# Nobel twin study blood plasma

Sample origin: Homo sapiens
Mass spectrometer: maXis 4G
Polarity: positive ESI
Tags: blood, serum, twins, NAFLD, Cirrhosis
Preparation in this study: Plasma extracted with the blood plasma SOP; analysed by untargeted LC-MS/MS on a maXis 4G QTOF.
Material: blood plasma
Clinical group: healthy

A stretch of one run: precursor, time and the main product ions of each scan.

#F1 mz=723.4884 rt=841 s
m/z	RA
86.098	6.4
184.073	24.0
307.107	9.1
327.075	35.3
328.080	12.1
337.276	6.8
361.259	7.0
361.293	5.1
383.139	34.6
384.145	11.0
439.199	47.4
440.208	13.5
495.265	100.0
496.273	17.3
497.275	6.8
542.492	33.2
543.481	5.3
551.327	45.0
552.334	23.6
607.392	29.5
608.397	9.1
663.361	5.3
663.456	98.6
664.453	47.9
665.461	11.3
666.484	14.3
685.435	94.6
686.439	23.6

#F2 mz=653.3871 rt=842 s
m/z	RA
135.079	2.0
137.060	1.9
179.063	2.7
181.164	1.8
183.063	1.7
183.095	1.7
184.068	3.2
199.055	2.9
201.086	1.9
221.044	1.7
227.121	2.1
237.109	1.8
241.099	1.9
251.130	1.8
261.153	2.0
264.267	14.5
265.275	3.2
282.276	1.7
321.157	2.3
333.986	2.0
345.186	2.0
353.355	1.7
369.744	1.7
375.150	1.8
425.173	1.8
632.636	3.3
633.653	2.2
653.387	100.0

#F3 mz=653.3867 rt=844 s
m/z	RA
119.998	1.9
133.084	1.6
135.115	1.7
149.088	1.9
169.049	2.2
169.154	1.6
170.086	1.7
184.105	1.7
205.118	2.1
243.083	1.6
263.133	1.8
264.269	18.3
265.267	3.3
266.269	1.7
272.108	1.8
283.283	2.1
285.129	1.6
294.180	1.8
301.155	1.6
323.184	2.2
335.151	1.7
424.285	1.9
607.398	1.7
614.263	1.8
632.630	11.3
633.617	2.9
650.655	1.9
653.385	100.0

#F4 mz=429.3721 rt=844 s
m/z	RA
95.087	18.8
97.102	20.5
123.037	10.7
123.120	12.6
135.077	9.6
137.004	9.8
153.990	9.8
155.001	9.6
163.113	17.8
165.090	64.2
166.090	11.2
169.080	15.8
175.111	23.5
175.149	11.5
179.072	9.3
184.073	23.8
191.106	19.9
192.998	10.9
201.128	9.6
205.117	18.0
233.967	10.7
237.111	10.9
275.232	9.6
303.244	13.9
400.288	16.7
427.242	33.1
427.309	45.4
429.375	100.0

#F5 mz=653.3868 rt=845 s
m/z	RA
133.084	1.8
136.121	2.4
184.072	4.3
227.091	2.3
241.141	1.5
249.087	1.8
251.085	2.1
252.267	1.8
264.270	13.1
265.268	2.1
267.005	1.5
282.273	4.3
297.996	1.7
301.172	1.9
375.161	2.8
376.169	2.4
383.013	1.6
403.185	2.0
413.209	1.8
581.284	1.6
600.363	1.5
601.475	1.7
632.629	4.0
633.635	1.7
650.453	2.3
650.650	1.7
651.397	3.1
653.386	100.0

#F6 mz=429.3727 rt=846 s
m/z	RA
80.948	23.1
93.068	24.4
103.016	28.9
109.067	25.6
125.092	28.9
137.056	26.9
149.096	29.5
164.082	26.3
165.095	64.7
174.987	48.1
175.119	29.5
181.087	28.2
205.121	29.5
207.099	25.0
209.077	26.3
219.139	39.1
223.098	25.0
237.104	23.7
239.126	29.5
253.102	33.3
275.039	26.3
353.135	34.0
357.194	28.2
365.824	26.3
372.116	25.6
427.195	24.4
427.238	24.4
427.301	100.0

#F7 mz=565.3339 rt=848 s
m/z	RA
81.069	1.4
83.019	1.2
96.049	1.3
123.041	1.0
139.074	1.1
173.980	1.0
181.082	1.5
202.044	1.1
239.074	1.1
243.087	1.1
281.295	4.6
282.279	10.1
283.118	1.6
283.279	2.7
284.283	1.4
299.308	3.4
309.328	3.8
310.315	9.0
311.133	1.2
311.311	1.4
327.338	2.2
349.189	1.2
395.072	1.0
472.842	1.2
562.373	2.1
562.484	1.0
563.351	2.6
565.335	100.0

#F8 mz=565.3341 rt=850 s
m/z	RA
83.085	2.3
93.061	2.3
117.957	2.3
123.039	3.8
138.063	3.3
151.112	2.6
172.032	2.0
177.094	1.9
179.113	2.2
192.980	2.0
207.211	2.1
225.075	2.8
249.153	2.1
281.281	2.5
282.280	25.2
299.310	2.3
310.314	17.0
315.170	2.1
323.154	2.9
325.074	1.9
327.346	6.0
347.139	2.0
366.717	2.8
427.337	2.3
562.264	2.0
563.253	2.6
563.384	3.3
565.333	100.0

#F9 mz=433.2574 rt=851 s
m/z	RA
83.084	6.4
86.096	14.8
99.085	8.5
123.041	8.7
127.993	7.6
144.046	7.2
154.964	7.2
161.946	10.0
165.091	10.4
180.987	6.6
188.999	7.6
189.090	7.8
201.083	10.6
204.090	6.8
209.024	7.6
222.115	8.3
224.830	6.8
266.157	8.5
271.015	8.3
335.211	7.2
363.176	8.1
372.295	6.6
387.222	9.3
390.248	6.6
395.204	7.0
420.268	10.4
431.319	9.1
433.258	100.0

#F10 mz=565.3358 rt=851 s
m/z	RA
97.063	1.9
209.118	2.4
227.087	2.1
237.111	2.3
281.295	2.0
282.277	10.1
283.283	4.7
299.302	3.2
309.293	1.8
310.229	2.3
310.310	14.7
311.319	2.2
311.755	1.8
312.316	1.9
327.330	3.0
350.199	2.0
356.826	1.7
397.181	1.6
405.202	1.7
421.188	2.5
473.297	1.6
507.409	1.7
562.094	1.7
562.562	2.1
563.284	2.4
563.319	2.1
563.524	1.6
565.336	100.0

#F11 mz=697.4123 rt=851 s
m/z	RA
124.999	14.4
184.072	100.0
697.416	51.4

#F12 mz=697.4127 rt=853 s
m/z	RA
124.998	8.7
184.072	100.0
271.112	3.1
697.413	64.5

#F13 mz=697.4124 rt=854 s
m/z	RA
125.000	5.7
184.073	100.0
697.414	62.8

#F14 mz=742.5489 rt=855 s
m/z	RA
120.963	3.8
124.998	5.8
135.117	3.8
184.073	100.0
599.500	3.3
601.518	36.2
602.531	12.1
603.533	4.8

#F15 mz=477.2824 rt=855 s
m/z	RA
88.910	4.6
90.977	3.5
123.040	3.0
123.080	2.9
129.987	3.1
139.069	3.7
140.901	3.2
152.058	2.6
164.086	2.8
165.049	4.0
190.900	3.0
193.024	2.9
227.994	4.2
243.081	3.3
251.075	2.8
267.130	4.4
269.144	3.5
293.176	3.1
307.122	3.1
309.127	3.4
317.199	2.7
319.185	2.7
336.147	3.8
394.231	3.9
416.000	3.4
462.350	3.0
468.689	2.8
477.281	100.0

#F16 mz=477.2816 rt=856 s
m/z	RA
80.945	4.2
139.077	4.4
181.082	5.3
183.062	3.5
187.106	2.9
208.140	3.9
218.979	3.1
226.089	4.3
235.006	2.8
251.046	5.8
251.094	4.0
270.120	2.8
289.214	3.3
307.115	3.3
316.841	2.6
319.038	3.1
333.176	3.5
335.178	3.0
351.220	4.7
363.183	2.9
366.781	4.5
403.308	2.6
417.339	3.6
419.229	3.5
437.116	3.5
474.004	2.7
475.266	6.8
477.284	100.0

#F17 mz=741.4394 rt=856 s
m/z	RA
93.069	3.5
109.101	3.4
120.965	5.6
133.100	5.1
184.073	100.0
185.072	6.5
306.277	5.8
429.365	3.1
463.216	4.4
575.501	3.0
597.484	3.5
599.495	4.7
601.519	50.0
602.535	16.0
603.532	5.3
738.509	3.6
738.548	3.2
739.512	9.3
741.439	85.3

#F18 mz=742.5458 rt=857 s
m/z	RA
86.097	3.8
95.084	3.9
109.100	3.0
124.996	9.7
135.119	4.0
164.009	7.7
180.112	3.1
184.073	100.0
185.078	9.7
211.096	3.4
263.242	3.4
265.028	3.4
265.248	4.1
279.267	3.5
599.512	3.5
601.525	55.1
602.526	32.0
603.531	9.8
739.471	4.4
739.512	3.9
739.544	3.9

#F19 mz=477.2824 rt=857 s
m/z	RA
80.947	7.3
82.902	4.2
123.040	3.0
137.056	3.8
184.082	4.7
185.116	3.8
206.879	4.3
207.019	3.0
216.056	6.5
227.061	3.7
235.085	3.1
257.958	3.8
293.168	4.0
299.285	3.8
307.107	9.3
309.109	3.4
345.189	4.1
346.881	3.1
348.129	4.7
363.131	3.2
363.185	4.4
365.156	4.1
371.208	3.1
392.098	3.8
419.245	6.6
422.809	4.6
473.384	3.8
477.280	100.0

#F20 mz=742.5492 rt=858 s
m/z	RA
81.069	3.4
95.085	6.0
107.083	3.8
121.101	3.8
124.999	3.8
135.118	4.0
164.010	5.3
184.073	100.0
185.078	8.6
197.077	3.3
263.236	3.1
308.303	3.2
601.521	47.7
602.520	19.2
703.461	4.8
739.518	4.1

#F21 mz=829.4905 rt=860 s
m/z	RA
86.098	5.8
99.082	3.4
105.070	3.3
123.042	3.5
124.999	10.7
146.979	11.6
175.132	3.7
184.073	100.0
185.074	5.2
223.061	3.3
305.977	21.8
306.985	8.5
331.140	3.9
403.187	4.4
420.209	3.6
645.479	12.9
646.486	4.5
688.316	3.9
769.457	4.4
808.611	11.2
809.619	3.6
810.598	9.6
825.461	5.9
826.482	17.3
826.571	3.9
827.440	5.7
827.522	4.1
829.495	50.5

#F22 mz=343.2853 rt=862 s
m/z	RA
86.097	10.9
117.958	11.9
124.998	10.2
133.048	9.9
137.059	20.5
159.009	17.2
173.099	11.6
175.112	13.9
183.065	15.2
184.076	100.0
189.876	8.6
194.800	8.3
214.146	12.2
217.890	13.2
234.186	13.2
237.108	13.9
247.235	12.9
255.115	16.2
264.268	55.5
271.112	9.9
271.149	9.2
272.145	9.9
274.959	9.6
282.085	10.6
324.246	8.9
341.162	15.2
341.233	13.5
341.284	8.6

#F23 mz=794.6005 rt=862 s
m/z	RA
86.096	6.5
125.001	7.7
184.073	100.0
185.080	3.9
223.965	3.3
248.252	3.1
655.581	4.3
725.545	4.1
790.579	4.5
791.572	10.4
792.600	8.5

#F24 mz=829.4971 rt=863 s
m/z	RA
86.097	3.8
124.999	9.8
146.984	14.4
184.073	100.0
185.077	5.0
233.966	3.0
305.980	12.7
307.980	3.9
623.505	6.5
645.481	7.2
648.474	3.6
775.389	3.2
808.590	9.8
809.586	11.9
810.618	6.4
825.485	14.6
826.493	8.1
827.506	4.0
827.603	7.1
827.740	3.7
829.490	47.2

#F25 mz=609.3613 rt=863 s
m/z	RA
99.043	1.5
132.102	1.7
140.073	1.8
170.053	2.1
183.067	1.5
199.055	1.6
221.112	1.6
222.082	2.4
233.032	1.4
237.242	1.5
262.236	1.7
264.263	1.6
268.978	1.4
271.157	3.3
273.101	1.5
275.160	1.4
307.215	1.4
315.147	1.5
328.331	2.0
355.069	2.6
379.225	1.5
409.164	2.3
437.001	1.6
534.128	1.8
551.267	1.8
565.562	1.5
565.937	1.5
609.361	100.0

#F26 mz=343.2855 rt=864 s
m/z	RA
85.098	12.6
121.105	13.0
123.114	16.5
124.998	13.0
155.101	10.7
156.996	9.6
163.080	19.5
166.105	8.4
174.957	8.4
184.073	100.0
209.083	13.0
209.898	12.3
236.238	10.3
243.111	14.9
245.902	18.8
261.897	8.8
262.895	24.1
264.155	12.6
264.264	97.3
265.278	9.2
280.897	9.6
284.815	12.3
298.913	10.3
299.315	13.0
300.902	10.7
314.072	8.4
341.130	12.6
341.164	21.5

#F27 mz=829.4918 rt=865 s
m/z	RA
87.099	4.2
104.108	3.3
125.000	5.3
146.983	9.8
166.058	3.3
184.073	100.0
185.076	4.7
305.981	6.0
645.490	6.8
769.477	4.5
808.582	5.3
810.598	3.4
825.472	11.7
826.481	3.9
829.486	29.8

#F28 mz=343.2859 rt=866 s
m/z	RA
80.946	12.7
97.062	10.8
109.064	12.7
122.075	12.0
125.001	12.7
149.058	11.1
152.054	10.8
162.090	11.7
183.011	9.5
184.073	100.0
191.041	14.6
193.086	12.3
222.236	9.5
227.105	13.9
237.111	15.2
238.007	13.0
239.084	13.0
245.068	11.1
251.125	13.9
261.905	14.9
263.263	17.7
264.118	9.8
264.273	52.5
300.150	9.8
301.237	11.4
308.741	10.4
324.025	13.0
341.156	44.0

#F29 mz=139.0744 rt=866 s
m/z	RA
77.039	7.5
80.927	4.5
80.948	26.5
97.066	8.8
115.962	5.7
116.975	4.5
125.973	6.3
139.075	100.0

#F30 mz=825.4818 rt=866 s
m/z	RA
101.072	4.9
104.108	8.6
146.983	14.6
181.084	4.3
184.073	100.0
185.012	4.0
185.077	6.0
187.117	4.8
221.152	4.2
226.022	5.8
228.996	4.9
246.897	4.4
287.147	4.1
288.979	4.3
305.980	18.1
306.985	10.6
336.193	6.0
491.256	4.6
645.482	5.6
654.388	5.5
808.584	22.3
809.590	8.4
821.592	9.7
822.526	7.6
822.630	4.6
823.534	13.2
823.603	5.1
825.480	28.4

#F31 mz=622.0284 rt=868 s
m/z	RA
197.081	7.9
224.235	5.1
236.239	13.0
262.254	12.0
264.266	29.4
265.268	7.3
280.259	7.9
282.241	5.5
285.124	6.4
289.935	6.9
290.928	7.9
292.923	5.6
297.285	5.0
331.959	5.7
332.963	6.4
393.970	6.0
395.961	5.2
399.094	5.6
413.982	7.0
415.983	5.2
455.991	6.0
466.177	5.1
540.009	14.2
541.012	9.7
604.602	14.1
619.395	13.2
620.409	10.6
622.031	100.0

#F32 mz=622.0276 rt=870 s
m/z	RA
123.037	5.1
149.132	4.4
185.951	4.9
191.032	4.1
224.231	6.2
229.922	4.9
243.945	6.9
247.923	7.2
252.264	7.7
264.267	7.3
266.869	4.3
267.946	7.1
281.298	4.6
287.947	5.4
335.002	6.3
342.779	4.0
391.975	7.2
413.985	8.6
477.987	8.8
537.547	5.6
540.010	6.3
559.018	4.1
602.995	4.7
604.600	14.1
619.410	23.2
620.409	4.9
620.450	5.1
622.026	100.0

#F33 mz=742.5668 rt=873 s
m/z	RA
86.096	3.2
124.999	8.6
184.073	100.0
185.076	4.6
601.517	16.5
602.522	7.9
742.575	24.6

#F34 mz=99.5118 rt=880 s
m/z	RA
78.999	15.7
88.004	80.5
89.001	14.5
97.009	100.0
98.007	20.8

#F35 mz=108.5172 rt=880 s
m/z	RA
78.997	6.3
83.997	4.2
88.005	35.2
88.029	4.5
89.905	3.9
96.009	4.5
97.010	100.0
98.012	29.8
98.961	8.0
101.003	3.1
106.015	34.0

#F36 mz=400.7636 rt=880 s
m/z	RA
81.069	3.5
86.096	10.6
124.999	7.4
184.073	100.0
185.075	6.6
264.265	4.5
293.151	8.6
294.160	15.7
295.157	9.9
296.156	4.9
300.163	4.5
301.163	4.4
302.159	9.1
303.156	3.8
371.245	22.5
371.747	14.3
372.245	11.3
372.744	5.3
380.250	43.7
380.751	16.0
381.249	11.9
381.749	7.5
382.254	4.2
389.256	70.6
389.756	37.1
390.255	24.6
390.756	12.9
391.255	7.1

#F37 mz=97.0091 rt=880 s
m/z	RA
78.934	8.6
85.942	11.2
88.003	58.4
97.009	100.0

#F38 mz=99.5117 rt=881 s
m/z	RA
78.999	15.7
79.997	3.3
83.997	3.1
88.004	70.4
89.002	12.2
97.009	100.0
98.006	22.9

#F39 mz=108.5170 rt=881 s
m/z	RA
77.003	6.7
78.999	14.1
80.917	5.6
83.995	9.0
86.998	5.6
88.004	100.0
89.005	8.1
96.013	7.1
97.009	94.4
97.041	8.9
98.013	40.9
100.013	9.7
106.015	44.1
107.014	27.1

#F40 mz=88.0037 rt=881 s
m/z	RA
78.998	23.6
79.018	6.0
79.995	4.2
83.996	4.7
88.004	100.0

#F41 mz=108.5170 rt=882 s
m/z	RA
75.944	3.8
77.999	19.2
78.999	16.8
79.054	4.1
83.003	3.4
87.004	45.7
88.003	68.9
89.001	3.6
89.949	3.9
91.008	6.1
95.012	4.6
96.009	18.2
97.007	66.1
98.012	100.0
105.018	4.1
106.015	21.1

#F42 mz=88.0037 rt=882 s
m/z	RA
74.996	9.4
78.996	9.4
79.996	8.8
83.985	6.8
84.003	7.0
85.007	15.3
88.004	100.0

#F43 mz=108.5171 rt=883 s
m/z	RA
75.945	8.0
78.000	37.8
79.000	13.0
81.935	5.0
82.995	9.9
83.995	19.1
86.005	35.9
87.005	100.0
88.003	41.7
89.001	32.1
89.908	10.2
96.007	46.7
97.008	51.1
98.014	88.4
106.014	27.1
107.016	13.3

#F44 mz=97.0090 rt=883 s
m/z	RA
78.999	22.4
85.008	26.2
87.005	100.0
88.003	32.4
89.942	14.0
93.005	14.0
94.012	18.4
97.007	79.9

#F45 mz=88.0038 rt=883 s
m/z	RA
77.999	42.5
83.998	16.4
85.005	19.2
88.004	100.0

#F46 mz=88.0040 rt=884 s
m/z	RA
74.997	57.6
77.998	100.0
78.998	45.7
88.002	33.7

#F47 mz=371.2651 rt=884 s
m/z	RA
79.045	5.3
86.094	5.1
102.055	6.2
104.105	6.2
116.970	8.1
118.922	11.2
123.120	5.3
136.935	5.4
162.948	8.0
180.958	31.8
184.074	6.2
193.143	8.1
222.047	7.0
226.862	5.7
239.144	13.4
264.266	8.3
276.871	5.6
301.916	5.9
322.841	5.3
322.876	6.1
328.903	5.6
341.879	6.7
348.172	8.3
352.832	7.3
360.243	6.4
362.257	16.9
362.760	6.7
371.264	100.0

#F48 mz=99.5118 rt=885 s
m/z	RA
76.020	4.4
77.998	4.3
78.999	14.0
83.997	6.3
87.004	38.5
88.004	96.1
89.003	18.7
94.027	4.1
96.009	62.7
96.031	3.4
97.009	100.0
98.006	21.6

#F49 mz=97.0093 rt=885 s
m/z	RA
77.998	16.7
85.022	5.1
86.007	5.0
87.004	100.0
88.950	3.9
94.019	6.6
95.012	10.2

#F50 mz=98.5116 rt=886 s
m/z	RA
77.999	12.2
78.999	5.1
82.996	6.6
87.004	100.0
88.004	11.7
90.948	3.2
96.009	59.8
97.009	16.4

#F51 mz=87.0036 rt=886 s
m/z	RA
82.996	80.4
87.002	100.0
